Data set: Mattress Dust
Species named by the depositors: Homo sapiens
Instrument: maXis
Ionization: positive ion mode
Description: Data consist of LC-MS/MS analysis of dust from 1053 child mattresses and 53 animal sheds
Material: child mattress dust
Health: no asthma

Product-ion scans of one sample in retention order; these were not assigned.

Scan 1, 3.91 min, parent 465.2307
407.225 39
408.227 7
463.227 3
465.231 100

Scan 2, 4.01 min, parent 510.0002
451.254 100
452.250 64
507.259 46

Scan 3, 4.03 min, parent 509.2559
451.253 32
452.256 11
507.256 9
509.257 100

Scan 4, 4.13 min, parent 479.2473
407.230 6
419.231 4
421.240 22
422.244 3
477.226 4
479.246 100

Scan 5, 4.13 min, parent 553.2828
115.965 6
133.973 6
495.275 21
496.284 6
545.960 6
551.273 9
553.282 100

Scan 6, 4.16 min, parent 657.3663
657.153 1
657.367 100

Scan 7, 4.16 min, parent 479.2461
319.171 6
407.227 4
421.241 19
422.243 6
423.237 3
479.246 100

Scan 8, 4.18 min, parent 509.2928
507.283 3
509.294 100

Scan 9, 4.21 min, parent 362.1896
360.181 52
362.190 100

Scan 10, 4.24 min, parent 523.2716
451.253 4
452.252 4
465.264 16
466.269 5
523.272 100

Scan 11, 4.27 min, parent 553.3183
115.962 8
553.318 100

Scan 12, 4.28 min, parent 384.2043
382.197 21
384.202 100
